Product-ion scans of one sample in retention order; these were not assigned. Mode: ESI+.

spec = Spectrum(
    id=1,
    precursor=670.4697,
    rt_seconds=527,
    peaks=[(117.0928, 1), (447.2982, 1), (670.4694, 100)]
)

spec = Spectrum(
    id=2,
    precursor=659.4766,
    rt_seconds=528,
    peaks=[(117.0924, 67), (175.1364, 55), (233.1778, 43), (331.2163, 30), (389.2568, 100), (447.3011, 68), (505.3441, 67), (563.3871, 62), (657.4996, 62), (659.4833, 35)]
)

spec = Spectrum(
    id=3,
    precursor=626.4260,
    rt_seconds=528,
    peaks=[(541.0167, 6), (603.4225, 7), (603.9224, 3), (622.0348, 4), (623.0428, 82), (623.4232, 6), (623.8873, 3), (624.0452, 17), (624.4335, 3), (626.4249, 100)]
)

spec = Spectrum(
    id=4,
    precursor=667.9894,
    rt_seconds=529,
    peaks=[(117.0923, 100), (157.1057, 57), (175.1363, 56), (389.2567, 68), (447.3028, 91), (505.3409, 64), (563.3882, 45), (621.4279, 65), (664.6004, 46), (665.4724, 66)]
)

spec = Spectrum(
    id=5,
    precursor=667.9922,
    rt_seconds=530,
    peaks=[(117.0919, 100), (186.1279, 67), (233.1801, 66), (389.2574, 66), (447.3006, 88), (505.3470, 59), (664.4567, 51), (664.6130, 64), (665.4999, 84), (666.4366, 51)]
)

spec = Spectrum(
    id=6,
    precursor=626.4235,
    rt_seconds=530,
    peaks=[(541.0193, 11), (559.0287, 5), (603.4233, 5), (603.9194, 4), (622.0427, 5), (623.0444, 100), (623.4025, 5), (624.0458, 32), (624.4310, 5), (626.4238, 90)]
)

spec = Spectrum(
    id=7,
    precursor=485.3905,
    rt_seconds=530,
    peaks=[(482.5532, 2), (483.3531, 4), (485.3915, 100)]
)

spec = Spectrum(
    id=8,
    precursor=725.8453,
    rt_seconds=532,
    peaks=[(409.2784, 5), (467.3212, 4), (706.1590, 4), (706.5015, 6), (706.8299, 4), (722.4959, 10), (723.4039, 5), (723.4895, 14), (723.8093, 5), (725.8463, 100)]
)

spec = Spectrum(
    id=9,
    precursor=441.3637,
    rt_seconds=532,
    peaks=[(149.0988, 16), (149.1383, 13), (189.1692, 25), (233.1950, 15), (287.2431, 18), (438.3494, 100), (438.5088, 87), (439.3131, 22), (439.3604, 41), (439.5136, 53)]
)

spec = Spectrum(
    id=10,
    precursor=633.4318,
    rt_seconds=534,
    peaks=[(101.0616, 4), (158.9667, 4), (226.9539, 10), (283.2675, 13), (309.2859, 6), (630.4259, 11), (630.5696, 3), (630.9254, 6), (631.4298, 39), (633.4338, 100)]
)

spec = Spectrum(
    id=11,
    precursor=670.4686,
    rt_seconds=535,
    peaks=[(233.0811, 1), (459.3318, 3), (619.4196, 2), (619.9150, 1), (667.0970, 3), (667.4365, 4), (667.9626, 3), (668.4077, 2), (668.4629, 3), (670.4675, 100)]
)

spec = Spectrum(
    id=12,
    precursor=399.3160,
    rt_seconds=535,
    peaks=[(159.1188, 3), (397.3098, 4), (399.3143, 100)]
)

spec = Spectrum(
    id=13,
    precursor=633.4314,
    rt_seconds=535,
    peaks=[(158.9702, 4), (226.9543, 8), (283.2681, 11), (309.2843, 6), (608.4056, 4), (630.4229, 8), (630.9282, 6), (631.3667, 4), (631.4338, 29), (633.4326, 100)]
)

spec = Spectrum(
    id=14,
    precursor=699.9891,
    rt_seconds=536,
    peaks=[(226.9542, 5), (337.1106, 2), (459.3320, 4), (669.4631, 3), (696.4404, 3), (696.7808, 2), (697.4772, 8), (697.9838, 3), (698.4818, 3), (699.9922, 100)]
)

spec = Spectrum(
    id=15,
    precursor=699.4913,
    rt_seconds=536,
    peaks=[(117.0942, 1), (226.9523, 1), (349.1919, 1), (389.2599, 1), (459.3242, 1), (669.4619, 1), (696.4529, 2), (697.4755, 3), (697.9755, 3), (699.4905, 100)]
)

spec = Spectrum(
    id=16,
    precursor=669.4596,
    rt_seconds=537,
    peaks=[(459.3284, 2), (666.4233, 2), (666.4706, 4), (666.6083, 2), (666.7606, 10), (667.0969, 11), (667.4280, 9), (667.5154, 5), (667.7609, 2), (669.4603, 100)]
)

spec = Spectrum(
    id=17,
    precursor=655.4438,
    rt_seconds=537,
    peaks=[(337.1081, 27), (338.1135, 25), (339.1170, 6), (632.4505, 4), (652.0819, 8), (652.4272, 15), (652.7542, 8), (653.0845, 5), (653.4438, 15), (655.4434, 100)]
)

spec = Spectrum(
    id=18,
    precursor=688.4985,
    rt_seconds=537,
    peaks=[(117.0923, 20), (175.1350, 20), (331.2109, 13), (389.2579, 15), (447.2979, 20), (621.4285, 21), (685.4846, 26), (686.4628, 100), (686.5313, 14), (686.9664, 61)]
)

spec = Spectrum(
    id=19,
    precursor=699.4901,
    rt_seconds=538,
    peaks=[(117.0931, 1), (186.1271, 1), (389.2582, 1), (447.3008, 1), (505.3428, 1), (621.4210, 1), (696.4653, 1), (697.4764, 1), (699.4901, 100)]
)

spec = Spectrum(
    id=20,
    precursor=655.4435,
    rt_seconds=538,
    peaks=[(337.1086, 15), (338.1122, 19), (339.1128, 3), (632.4366, 6), (632.9464, 3), (652.0908, 3), (652.4367, 6), (652.7597, 4), (653.4460, 8), (655.4460, 100)]
)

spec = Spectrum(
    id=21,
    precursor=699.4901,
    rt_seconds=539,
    peaks=[(117.0928, 1), (389.2574, 1), (447.2985, 1), (505.3417, 1), (563.3819, 1), (621.4312, 1), (697.4765, 1), (699.4900, 100)]
)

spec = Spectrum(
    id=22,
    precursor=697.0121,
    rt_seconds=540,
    peaks=[(117.0917, 65), (157.1051, 39), (186.1286, 38), (389.2562, 69), (447.3024, 47), (505.3467, 38), (621.4300, 37), (693.4680, 100), (694.4650, 69), (695.4772, 49)]
)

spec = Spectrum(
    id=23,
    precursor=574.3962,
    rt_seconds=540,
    peaks=[(261.1128, 8), (322.8762, 5), (337.1104, 20), (365.1407, 11), (571.4240, 28), (571.8892, 4), (572.0448, 6), (572.3704, 3), (572.4452, 14), (574.3977, 100)]
)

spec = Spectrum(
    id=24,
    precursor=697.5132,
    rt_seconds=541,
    peaks=[(117.0924, 76), (175.1363, 58), (389.2606, 84), (447.3003, 100), (505.3409, 78), (563.3906, 44), (621.4258, 60), (679.4669, 47), (694.4673, 69), (695.4862, 65)]
)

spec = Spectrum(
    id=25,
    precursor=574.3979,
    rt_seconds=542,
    peaks=[(261.1109, 27), (337.1090, 46), (338.1149, 12), (365.1399, 12), (571.3408, 9), (571.4293, 86), (572.0432, 8), (572.3853, 14), (572.4350, 17), (574.4009, 100)]
)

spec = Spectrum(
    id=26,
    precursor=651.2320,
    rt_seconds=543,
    peaks=[(337.1102, 100), (338.1134, 19), (648.4501, 3), (648.9462, 3), (649.4553, 6)]
)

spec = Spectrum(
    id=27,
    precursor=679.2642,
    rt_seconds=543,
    peaks=[(337.1093, 39), (338.1154, 13), (365.1416, 100), (366.1447, 18), (537.4980, 9), (676.4626, 8), (676.6104, 9), (677.3857, 8), (677.4608, 58), (677.6104, 8)]
)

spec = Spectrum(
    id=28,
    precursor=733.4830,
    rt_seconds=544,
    peaks=[(698.4842, 15), (698.9814, 14), (699.4883, 100), (699.9930, 77), (700.4934, 39), (700.9902, 14), (730.5140, 7), (731.4730, 9), (731.5370, 14), (733.4911, 10)]
)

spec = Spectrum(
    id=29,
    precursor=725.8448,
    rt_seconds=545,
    peaks=[(99.0800, 2), (117.0923, 2), (447.2994, 2), (505.3445, 2), (679.4609, 2), (722.4949, 2), (723.4062, 2), (723.4913, 3), (723.5576, 2), (725.8461, 100)]
)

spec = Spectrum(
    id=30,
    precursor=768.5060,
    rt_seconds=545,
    peaks=[(226.9547, 12), (699.4882, 4), (725.8431, 5), (726.1653, 4), (735.5005, 6), (765.0194, 9), (765.5290, 12), (766.0342, 7), (766.5115, 5), (768.5060, 100)]
)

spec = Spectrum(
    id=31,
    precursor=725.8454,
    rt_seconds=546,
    peaks=[(117.0938, 2), (409.2768, 2), (438.2976, 2), (467.3181, 2), (467.8233, 2), (525.3621, 2), (679.4677, 2), (723.4088, 2), (723.4903, 3), (725.8463, 100)]
)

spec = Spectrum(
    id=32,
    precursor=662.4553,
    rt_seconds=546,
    peaks=[(101.0614, 4), (309.2839, 9), (337.1151, 4), (365.1434, 4), (599.4376, 5), (658.9410, 10), (659.4446, 9), (659.5118, 7), (660.5167, 4), (662.4543, 100)]
)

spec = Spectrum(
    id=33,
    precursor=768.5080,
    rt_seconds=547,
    peaks=[(226.9541, 10), (699.4841, 4), (725.5156, 3), (726.1730, 4), (764.5150, 4), (765.0284, 15), (765.5207, 18), (766.0324, 11), (766.5165, 7), (768.5056, 100)]
)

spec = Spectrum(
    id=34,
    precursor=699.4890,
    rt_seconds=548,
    peaks=[(115.0745, 3), (226.9543, 7), (447.3040, 2), (696.4258, 2), (696.4673, 4), (696.9619, 2), (697.3775, 2), (697.4783, 6), (697.9675, 4), (699.4885, 100)]
)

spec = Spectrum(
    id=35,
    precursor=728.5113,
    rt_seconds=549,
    peaks=[(724.9816, 7), (725.5112, 46), (725.8470, 55), (725.9899, 3), (726.1810, 40), (726.5162, 17), (726.8487, 7), (728.5123, 100)]
)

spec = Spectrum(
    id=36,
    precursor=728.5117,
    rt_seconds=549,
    peaks=[(117.0919, 1), (724.9838, 4), (725.3961, 1), (725.5106, 32), (725.8455, 35), (725.9870, 1), (726.1797, 25), (726.5147, 12), (726.8487, 4), (728.5114, 100)]
)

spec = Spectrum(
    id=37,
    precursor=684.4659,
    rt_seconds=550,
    peaks=[(366.1507, 3), (367.1450, 2), (661.4680, 5), (661.9604, 3), (680.9521, 11), (681.4573, 8), (681.9449, 3), (682.4663, 2), (682.9608, 1), (684.4668, 100)]
)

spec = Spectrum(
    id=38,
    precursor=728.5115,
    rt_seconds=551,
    peaks=[(117.0919, 1), (447.3011, 1), (505.3421, 1), (724.9796, 2), (725.5105, 17), (725.8444, 20), (726.1792, 14), (726.5157, 7), (726.8473, 3), (728.5111, 100)]
)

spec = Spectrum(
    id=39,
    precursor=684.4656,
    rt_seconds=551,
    peaks=[(87.0451, 1), (661.4660, 4), (661.9623, 1), (662.4634, 2), (680.9553, 12), (681.4536, 12), (681.5547, 2), (681.9534, 3), (682.4548, 1), (684.4661, 100)]
)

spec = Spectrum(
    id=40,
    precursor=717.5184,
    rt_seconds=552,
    peaks=[(117.0924, 84), (175.1349, 60), (186.1271, 41), (389.2563, 100), (447.2981, 99), (505.3421, 87), (563.3858, 68), (621.4318, 45), (679.4707, 47), (715.5460, 40)]
)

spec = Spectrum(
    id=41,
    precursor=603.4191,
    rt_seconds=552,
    peaks=[(226.9587, 2), (337.1075, 3), (365.1415, 4), (582.8906, 2), (600.4266, 4), (601.4178, 14), (603.4193, 100)]
)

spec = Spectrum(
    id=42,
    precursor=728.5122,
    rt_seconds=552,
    peaks=[(117.0917, 1), (447.2981, 1), (505.3412, 1), (724.9851, 1), (725.5115, 12), (725.8452, 14), (726.1796, 10), (726.5143, 5), (726.8505, 2), (728.5118, 100)]
)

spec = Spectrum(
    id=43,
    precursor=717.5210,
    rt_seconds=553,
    peaks=[(117.0926, 82), (175.1356, 54), (313.2025, 45), (389.2574, 93), (438.2959, 39), (447.2996, 98), (505.3426, 100), (563.3858, 57), (621.4293, 48), (679.4726, 59)]
)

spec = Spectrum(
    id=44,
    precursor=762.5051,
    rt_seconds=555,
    peaks=[(337.1073, 4), (727.5093, 8), (728.0044, 8), (728.5125, 100), (729.0146, 85), (729.5156, 37), (730.0170, 14), (730.5221, 6), (759.5729, 6), (760.5714, 3)]
)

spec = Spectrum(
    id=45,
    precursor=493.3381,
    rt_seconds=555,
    peaks=[(161.0234, 35), (222.9101, 25), (240.9225, 100), (280.9160, 43), (308.9113, 44), (330.8925, 28), (361.1990, 43), (400.8426, 29), (491.3891, 51), (493.3436, 69)]
)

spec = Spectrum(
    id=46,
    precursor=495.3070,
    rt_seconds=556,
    peaks=[(90.9786, 17), (158.9671, 16), (226.9534, 13), (400.8485, 5), (492.4635, 36), (492.5543, 8), (493.3336, 13), (493.4686, 19), (493.6698, 7), (495.3074, 100)]
)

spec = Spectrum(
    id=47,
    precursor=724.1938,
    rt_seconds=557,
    peaks=[(157.1060, 58), (175.1352, 62), (389.2559, 100), (438.2928, 53), (447.3005, 70), (505.3428, 84), (563.3865, 97), (621.4241, 69), (679.4728, 71), (721.4997, 66)]
)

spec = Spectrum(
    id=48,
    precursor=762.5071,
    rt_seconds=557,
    peaks=[(727.5065, 21), (728.0026, 15), (728.5125, 100), (729.0139, 77), (729.5132, 36), (730.0152, 16), (758.5414, 5), (759.0312, 11), (759.5786, 8), (760.5773, 4)]
)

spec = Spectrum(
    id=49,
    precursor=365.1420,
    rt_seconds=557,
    peaks=[(90.9771, 46), (105.0343, 5), (158.9655, 33), (184.8938, 10), (226.9539, 12), (243.1015, 8), (300.8924, 9), (365.1415, 100)]
)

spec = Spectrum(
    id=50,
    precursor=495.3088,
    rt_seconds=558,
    peaks=[(90.9776, 26), (158.9671, 18), (184.8942, 4), (226.9540, 19), (492.4648, 29), (492.5676, 6), (493.3308, 9), (493.4673, 18), (493.6709, 5), (495.3098, 100)]
)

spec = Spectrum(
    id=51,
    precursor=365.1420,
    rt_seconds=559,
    peaks=[(90.9778, 44), (158.9676, 24), (161.0193, 5), (184.8906, 6), (226.9537, 12), (300.8911, 5), (365.1407, 100)]
)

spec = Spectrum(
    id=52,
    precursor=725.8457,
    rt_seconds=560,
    peaks=[(186.1262, 1), (380.2519, 1), (409.2751, 2), (438.2944, 2), (467.3192, 1), (505.3447, 2), (621.4251, 1), (679.4752, 1), (723.4048, 3), (725.8459, 100)]
)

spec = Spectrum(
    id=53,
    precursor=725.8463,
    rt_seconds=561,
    peaks=[(389.2581, 1), (438.2941, 2), (447.3001, 2), (467.3143, 2), (496.3350, 1), (525.3636, 2), (554.3821, 1), (563.3853, 1), (723.4032, 2), (725.8467, 100)]
)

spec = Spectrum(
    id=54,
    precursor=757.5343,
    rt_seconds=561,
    peaks=[(117.0925, 1), (389.2567, 1), (447.3014, 1), (505.3437, 1), (621.4274, 1), (727.5067, 1), (754.0042, 1), (754.5105, 1), (755.5780, 1), (757.5340, 100)]
)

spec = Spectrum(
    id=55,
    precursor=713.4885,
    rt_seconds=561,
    peaks=[(117.0935, 2), (380.2529, 2), (409.2757, 2), (438.2990, 2), (447.2961, 2), (467.3193, 2), (496.3402, 2), (690.4867, 3), (690.9858, 2), (713.4871, 100)]
)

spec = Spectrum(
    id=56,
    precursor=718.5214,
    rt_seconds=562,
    peaks=[(117.0928, 40), (380.2538, 32), (389.2582, 33), (409.2723, 52), (438.2968, 62), (447.2991, 45), (467.3197, 54), (496.3381, 57), (714.9918, 100), (715.4969, 41)]
)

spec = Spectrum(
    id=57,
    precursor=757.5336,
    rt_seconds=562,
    peaks=[(117.0924, 1), (175.1364, 1), (389.2581, 1), (505.3437, 1), (563.3832, 1), (679.4703, 1), (757.5327, 100)]
)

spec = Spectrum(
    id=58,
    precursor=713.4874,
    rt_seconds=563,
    peaks=[(380.2512, 3), (389.2594, 3), (409.2724, 2), (438.2969, 3), (447.3036, 2), (467.3174, 2), (496.3358, 2), (525.3610, 2), (709.9769, 2), (713.4879, 100)]
)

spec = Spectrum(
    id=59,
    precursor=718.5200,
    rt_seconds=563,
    peaks=[(380.2515, 41), (409.2738, 65), (438.2989, 62), (438.7949, 35), (447.2988, 43), (467.3187, 73), (496.3402, 57), (554.3827, 37), (714.9960, 100), (715.4944, 61)]
)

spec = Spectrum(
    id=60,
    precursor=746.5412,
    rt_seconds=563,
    peaks=[(117.0920, 23), (389.2572, 27), (447.3034, 29), (563.3864, 21), (621.4297, 23), (713.4898, 19), (725.5102, 100), (725.8445, 99), (726.1813, 53), (726.5154, 39)]
)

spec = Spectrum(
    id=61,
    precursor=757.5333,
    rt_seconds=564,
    peaks=[(389.2578, 1), (447.2997, 1), (505.3427, 1), (563.3869, 1), (621.4283, 1), (757.5336, 100)]
)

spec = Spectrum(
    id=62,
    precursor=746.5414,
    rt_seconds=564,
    peaks=[(117.0923, 37), (175.1351, 33), (389.2571, 36), (447.2985, 35), (505.3424, 38), (563.3854, 27), (725.5118, 92), (725.8459, 100), (726.1783, 71), (726.5137, 32)]
)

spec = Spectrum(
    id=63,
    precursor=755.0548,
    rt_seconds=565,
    peaks=[(157.1055, 54), (175.1353, 83), (389.2587, 90), (447.3003, 97), (505.3443, 100), (563.3846, 70), (621.4274, 75), (679.4710, 75), (751.5298, 59), (752.5092, 51)]
)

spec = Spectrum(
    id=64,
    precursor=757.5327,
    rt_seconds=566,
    peaks=[(389.2562, 1), (447.2992, 1), (505.3440, 1), (563.3859, 1), (757.5328, 100)]
)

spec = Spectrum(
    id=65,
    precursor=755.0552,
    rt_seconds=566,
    peaks=[(117.0923, 74), (175.1355, 50), (389.2564, 87), (447.3008, 85), (505.3427, 100), (563.3862, 84), (621.4301, 87), (737.5127, 48), (751.5340, 52), (752.5190, 50)]
)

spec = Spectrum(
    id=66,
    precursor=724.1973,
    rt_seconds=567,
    peaks=[(409.2765, 18), (438.2917, 19), (447.2996, 17), (467.3190, 19), (496.3401, 17), (525.3636, 18), (720.4948, 57), (720.9968, 100), (721.4990, 61), (722.4973, 28)]
)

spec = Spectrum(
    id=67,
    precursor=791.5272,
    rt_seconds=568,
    peaks=[(365.1431, 3), (756.5228, 13), (757.0276, 8), (757.5328, 99), (758.0352, 100), (758.5377, 50), (759.0387, 19), (759.5386, 5), (789.2189, 2), (789.5638, 4)]
)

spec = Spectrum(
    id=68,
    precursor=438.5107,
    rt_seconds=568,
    peaks=[(322.8720, 2), (436.4054, 4), (438.5100, 100)]
)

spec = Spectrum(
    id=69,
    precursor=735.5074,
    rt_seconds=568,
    peaks=[(117.0937, 6), (226.9552, 6), (731.8128, 3), (731.9812, 3), (732.1614, 6), (732.4944, 14), (732.8328, 4), (733.5023, 6), (733.5465, 7), (735.5034, 100)]
)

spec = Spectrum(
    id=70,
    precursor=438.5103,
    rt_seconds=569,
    peaks=[(240.9214, 2), (436.3995, 5), (438.5097, 100)]
)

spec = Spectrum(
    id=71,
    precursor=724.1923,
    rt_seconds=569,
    peaks=[(380.2522, 10), (438.2966, 13), (467.3171, 13), (496.3413, 11), (525.3564, 11), (720.4949, 45), (720.9968, 100), (721.5027, 48), (722.0053, 13), (722.4971, 25)]
)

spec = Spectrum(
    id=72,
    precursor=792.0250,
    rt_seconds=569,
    peaks=[(756.5258, 17), (757.0257, 12), (757.5333, 100), (758.0351, 63), (758.5363, 31), (759.0390, 15), (788.5615, 4), (788.8843, 4), (789.2040, 5), (789.5504, 5)]
)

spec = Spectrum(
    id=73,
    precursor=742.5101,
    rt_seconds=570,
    peaks=[(117.0925, 7), (175.1358, 4), (186.1274, 5), (447.2997, 7), (621.4235, 5), (725.5109, 12), (725.8421, 7), (739.5848, 4), (740.5239, 5), (742.5096, 100)]
)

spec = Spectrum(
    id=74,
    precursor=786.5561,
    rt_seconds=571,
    peaks=[(226.9535, 1), (756.5259, 2), (757.0319, 2), (757.5321, 9), (758.0385, 6), (783.5516, 2), (783.6382, 2), (784.5545, 1), (784.6098, 1), (786.5549, 100)]
)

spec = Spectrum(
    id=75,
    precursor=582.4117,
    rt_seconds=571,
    peaks=[(226.9593, 4), (240.9199, 7), (242.9276, 4), (308.9099, 4), (330.8907, 10), (348.9012, 4), (579.4081, 4), (579.4451, 7), (580.4127, 7), (582.4144, 100)]
)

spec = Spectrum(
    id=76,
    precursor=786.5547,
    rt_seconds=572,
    peaks=[(117.0928, 1), (389.2569, 1), (447.3008, 1), (505.3394, 1), (563.3856, 1), (756.5244, 1), (757.5254, 2), (758.0350, 1), (783.6278, 1), (786.5539, 100)]
)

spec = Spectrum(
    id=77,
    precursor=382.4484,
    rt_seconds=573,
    peaks=[(214.2567, 4), (382.4458, 100)]
)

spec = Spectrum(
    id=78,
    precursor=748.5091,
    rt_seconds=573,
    peaks=[(678.6113, 6), (725.5095, 88), (725.8454, 100), (726.1800, 69), (726.5146, 36), (726.8489, 14), (744.8507, 7), (745.0165, 4), (745.1874, 13), (745.5252, 16)]
)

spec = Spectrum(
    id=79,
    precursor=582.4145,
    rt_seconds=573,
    peaks=[(158.9654, 7), (226.9545, 6), (240.9224, 6), (280.9183, 6), (330.8948, 8), (348.9036, 7), (558.0204, 5), (579.4042, 5), (579.4493, 7), (582.4143, 100)]
)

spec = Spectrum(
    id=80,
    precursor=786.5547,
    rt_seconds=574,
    peaks=[(117.0924, 1), (175.1354, 1), (389.2586, 1), (447.2988, 1), (505.3401, 1), (621.4288, 1), (786.5551, 100)]
)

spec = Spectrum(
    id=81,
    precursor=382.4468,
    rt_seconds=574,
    peaks=[(382.3522, 6), (382.4473, 100)]
)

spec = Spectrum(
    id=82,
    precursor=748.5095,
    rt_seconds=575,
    peaks=[(678.6101, 6), (725.5110, 100), (725.8458, 96), (726.1821, 67), (726.5145, 37), (726.8440, 12), (744.8665, 8), (745.1947, 20), (745.5298, 12), (745.8653, 7)]
)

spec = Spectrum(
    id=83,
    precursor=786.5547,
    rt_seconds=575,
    peaks=[(117.0926, 1), (389.2549, 1), (447.2990, 1), (505.3409, 1), (563.3851, 1), (679.4703, 1), (786.5545, 100)]
)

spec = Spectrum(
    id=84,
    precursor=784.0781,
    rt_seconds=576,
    peaks=[(117.0922, 57), (175.1357, 47), (186.1271, 48), (389.2557, 62), (447.2994, 100), (505.3452, 70), (563.3870, 50), (621.4305, 76), (679.4694, 60), (725.8466, 40)]
)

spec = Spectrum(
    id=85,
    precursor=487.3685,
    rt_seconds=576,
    peaks=[(158.9649, 4), (216.9237, 7), (217.0856, 3), (226.9537, 5), (240.9212, 8), (485.3537, 14), (487.3683, 100)]
)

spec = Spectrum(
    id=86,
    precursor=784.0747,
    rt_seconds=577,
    peaks=[(117.0927, 62), (175.1361, 49), (186.1263, 43), (389.2575, 66), (447.2999, 87), (505.3436, 100), (563.3826, 77), (621.4301, 85), (679.4735, 55), (737.5151, 49)]
)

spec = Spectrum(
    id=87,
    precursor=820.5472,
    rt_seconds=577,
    peaks=[(785.5491, 6), (786.0485, 4), (786.5543, 100), (787.0564, 90), (787.5580, 48), (788.0575, 20), (788.5623, 4)]
)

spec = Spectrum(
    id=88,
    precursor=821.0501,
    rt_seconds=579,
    peaks=[(785.5459, 7), (786.0472, 5), (786.5554, 100), (787.0554, 75), (787.5576, 39), (788.0585, 14), (788.5563, 5)]
)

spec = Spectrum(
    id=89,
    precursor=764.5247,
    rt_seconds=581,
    peaks=[(117.0923, 11), (175.1313, 11), (226.9545, 26), (725.5093, 10), (744.8539, 16), (745.1912, 21), (761.5137, 25), (761.5726, 10), (761.8512, 15), (764.5251, 100)]
)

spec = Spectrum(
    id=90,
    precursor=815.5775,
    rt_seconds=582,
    peaks=[(226.9562, 3), (678.6136, 3), (785.5480, 7), (786.0492, 5), (786.5557, 45), (787.0570, 41), (787.5529, 8), (813.5847, 2), (813.9692, 2), (815.5764, 100)]
)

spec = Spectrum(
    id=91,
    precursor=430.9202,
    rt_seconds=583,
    peaks=[(90.9782, 62), (158.9656, 100), (161.0201, 5), (184.8919, 12), (226.9538, 61), (365.1400, 7), (429.3239, 33)]
)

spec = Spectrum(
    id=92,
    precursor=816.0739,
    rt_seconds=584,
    peaks=[(186.1271, 1), (226.9554, 1), (447.2958, 1), (563.3868, 1), (785.5519, 1), (786.5561, 7), (787.0582, 6), (787.5560, 2), (814.5656, 2), (816.0781, 100)]
)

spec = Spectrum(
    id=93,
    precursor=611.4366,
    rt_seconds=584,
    peaks=[(158.9672, 5), (226.9505, 7), (283.2687, 11), (337.1118, 6), (344.8169, 3), (608.4204, 5), (609.4141, 4), (609.4791, 4), (609.9047, 3), (611.4351, 100)]
)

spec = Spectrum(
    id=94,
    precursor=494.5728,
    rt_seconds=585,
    peaks=[(90.9764, 7), (158.9656, 20), (184.8880, 3), (226.9551, 16), (242.2855, 5), (492.4617, 22), (492.5535, 4), (494.5759, 100)]
)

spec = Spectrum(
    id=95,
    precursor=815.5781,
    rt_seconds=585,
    peaks=[(117.0934, 1), (186.1261, 1), (447.2988, 1), (505.3457, 1), (563.3871, 1), (621.4240, 1), (737.5145, 1), (786.5554, 1), (815.5753, 100)]
)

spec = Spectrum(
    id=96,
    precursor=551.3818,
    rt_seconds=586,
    peaks=[(158.9688, 1), (337.1105, 2), (338.1115, 2), (505.3456, 1), (517.3590, 1), (548.5312, 2), (549.4401, 2), (549.4869, 3), (549.7066, 1), (551.3804, 100)]
)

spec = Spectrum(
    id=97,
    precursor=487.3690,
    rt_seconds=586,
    peaks=[(90.9781, 5), (158.9650, 13), (216.9172, 3), (217.0848, 4), (226.9560, 5), (240.9209, 5), (330.8936, 4), (485.3558, 13), (487.3668, 100)]
)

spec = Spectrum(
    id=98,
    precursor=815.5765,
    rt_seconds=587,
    peaks=[(117.0917, 1), (186.1278, 1), (389.2573, 1), (505.3440, 1), (563.3820, 1), (621.4249, 1), (815.5756, 100)]
)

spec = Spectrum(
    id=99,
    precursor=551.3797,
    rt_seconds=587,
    peaks=[(158.9667, 1), (226.9542, 1), (240.9196, 1), (447.3010, 1), (532.4985, 1), (546.7585, 1), (548.3851, 1), (548.5151, 1), (549.4955, 2), (551.3811, 100)]
)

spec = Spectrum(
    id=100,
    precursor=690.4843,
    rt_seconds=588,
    peaks=[(158.9698, 5), (216.9272, 5), (226.9561, 11), (687.1569, 3), (687.4671, 5), (687.5225, 3), (687.5638, 5), (688.4729, 3), (688.6146, 4), (690.4832, 100)]
)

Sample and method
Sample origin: Homo sapiens
Mass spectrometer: impact
Study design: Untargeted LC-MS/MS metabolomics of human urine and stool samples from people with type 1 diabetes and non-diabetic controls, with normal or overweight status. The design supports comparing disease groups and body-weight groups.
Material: Urine
Method: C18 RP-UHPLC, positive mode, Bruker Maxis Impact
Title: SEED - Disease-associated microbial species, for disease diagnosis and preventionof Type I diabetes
